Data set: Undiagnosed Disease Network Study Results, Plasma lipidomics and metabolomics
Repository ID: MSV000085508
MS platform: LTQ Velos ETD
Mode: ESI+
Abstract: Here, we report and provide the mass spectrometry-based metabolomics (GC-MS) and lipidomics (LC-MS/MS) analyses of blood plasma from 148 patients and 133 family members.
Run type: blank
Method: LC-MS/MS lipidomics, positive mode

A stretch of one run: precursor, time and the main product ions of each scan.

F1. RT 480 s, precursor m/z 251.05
mz|abundance
233.1600|100
209.1430|29
123.0535|26
215.1962|17
175.1115|15
191.1588|15
205.1420|15
193.1464|14
187.0994|7
232.2474|7
109.1047|6
163.1952|6
117.1241|6
223.2228|5
137.1690|5
133.1219|5
177.1996|5
195.2377|4
151.1072|4
173.1513|4
189.1457|4
121.1531|4
113.1264|3
149.1358|3
153.1759|3
125.1093|3

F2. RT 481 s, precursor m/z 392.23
mz|abundance
375.2043|100
374.3266|74
357.1857|32
373.3473|28
113.0681|25
280.1290|20
99.0355|19
149.0104|19
97.1262|18
123.1574|16
157.1311|15
150.0948|14
262.2075|12
332.2122|11
111.1430|11
279.3053|11
171.1676|10
141.1091|9
329.1547|9
304.2385|8
356.2699|8
346.3441|8
251.1467|8
333.2587|7
341.1339|7
101.1209|7
114.0944|6
334.2420|6

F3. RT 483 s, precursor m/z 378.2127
mz|abundance
361.2724|100
360.3119|94
99.0285|61
157.1140|57
359.3422|35
248.2176|34
123.1072|33
115.0348|28
113.1137|25
318.2293|24
141.1114|24
101.1246|24
195.1961|21
343.3007|21
137.1235|16
142.0837|16
231.1765|14
138.9842|12
125.1657|11
320.2593|11
109.1492|10
290.2886|10
85.0978|8
169.1654|8
326.9828|8
124.0291|8
332.3566|8
264.1898|8

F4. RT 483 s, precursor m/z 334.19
mz|abundance
99.0441|100
215.1288|89
97.0647|80
113.0598|76
115.0752|68
101.0597|62
131.0704|50
169.0861|48
109.0649|42
316.1923|35
316.2275|25
90.9520|24
111.0440|24
217.0966|22
220.1864|19
220.2075|17

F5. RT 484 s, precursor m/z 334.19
mz|abundance
317.1475|100
316.2830|54
101.0497|28
115.0782|23
97.0516|22
171.1723|21
169.0352|20
99.0777|20
113.1456|19
157.0668|19
215.1707|14
167.1381|13
299.1175|13
123.0730|13
131.0455|13
149.1219|13
276.1638|12
111.0854|10
109.1387|10
187.2389|8
257.1843|7
204.2603|7
155.1272|7
145.0954|6
139.0465|5
153.1449|5
267.1916|5
306.1782|5

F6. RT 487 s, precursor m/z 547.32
mz|abundance
529.4200|100
530.3724|48
417.1660|21
487.3260|21
459.3397|18
512.3252|14
489.2773|12
511.1923|11
528.6594|10
503.4045|7
539.0853|6
470.4026|6
471.3226|6
501.4484|5
473.3401|5
177.1073|5
359.2624|5
485.4517|4
389.1017|4
536.3932|4
361.1705|4
443.3117|4
433.3017|4
393.0807|4
447.3394|4
373.1180|4
303.1936|4
337.3123|4

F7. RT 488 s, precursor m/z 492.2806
mz|abundance
474.3646|100
475.2507|85
473.4221|42
457.2411|31
432.2986|30
362.2829|28
483.3885|19
123.0482|16
456.4638|16
403.3950|15
157.1309|14
113.0343|14
483.9910|10
111.0896|9
125.1310|8
429.4211|8
115.0736|8
434.3489|7
417.2565|7
431.4062|7
418.3488|7
455.3690|7
425.3165|7
287.1414|7
445.3682|7
141.1690|7
404.3011|6
415.2479|6

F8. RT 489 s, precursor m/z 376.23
mz|abundance
359.1618|100
157.0691|52
99.0208|39
341.1514|37
358.3381|32
97.1318|12
299.1286|11
169.1134|10
357.4264|9
113.1120|8
109.1270|7
141.0900|7
115.0851|6
316.2547|6
123.1397|5
183.1156|5
127.0388|5
171.1553|4
348.3633|4
313.2363|4
125.0348|4
257.2004|4
215.1942|4
340.2245|4
95.0663|4
241.2507|3
285.1413|3
325.2539|3

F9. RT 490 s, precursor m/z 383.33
mz|abundance
365.2700|100
323.2481|27
295.1199|20
253.1288|18
337.3080|14
347.1698|13
123.0293|11
325.1716|9
341.1701|9
137.1206|9
251.1567|9
267.1410|8
309.2092|7
225.1289|7
209.1823|7
247.2573|6
181.1155|6
239.1456|6
283.2215|6
193.0922|5
281.0804|5
269.2432|5
321.2212|5
366.2407|5
195.1857|5
223.1324|5
237.1246|5
211.1089|5

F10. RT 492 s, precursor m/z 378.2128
mz|abundance
360.3040|100
361.2129|89
99.0848|41
157.0823|37
97.0481|27
123.1159|27
113.0445|26
115.0467|26
111.0717|25
101.1337|24
248.2240|24
141.1149|24
195.1747|19
343.1466|15
95.1269|13
342.3680|13
137.0839|13
350.3726|13
318.3304|10
155.1081|10
320.1699|10
85.1143|8
139.1775|8
177.1525|8
290.3506|8
181.1454|8
231.1831|7
142.1366|6

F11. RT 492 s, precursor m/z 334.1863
mz|abundance
317.2306|100
169.0495|30
97.1335|30
215.0501|30
157.0855|26
171.1335|25
109.0618|20
99.1104|19
298.3685|19
115.1493|18
149.0848|18
167.1456|17
299.1413|17
123.1452|16
111.0710|14
113.1244|14
288.2112|12
141.1718|10
125.1347|10
306.2143|10
274.0898|10
204.1324|8
183.1977|8
155.0728|8
271.1974|7
151.0739|7
259.2303|7
292.2076|7

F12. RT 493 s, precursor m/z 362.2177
mz|abundance
345.2068|100
344.3117|22
99.1088|20
113.1218|13
97.1192|11
327.2265|11
157.1593|11
101.1196|10
123.0457|10
115.0821|9
181.1524|9
302.2213|7
215.1178|6
243.1436|5
221.1508|5
286.9957|4
259.0926|4
232.2290|4
295.2677|4
141.1829|4
109.1055|4
260.2683|4
316.2318|4
127.1268|4
303.1607|4
299.2732|4
343.2013|3
285.3080|3
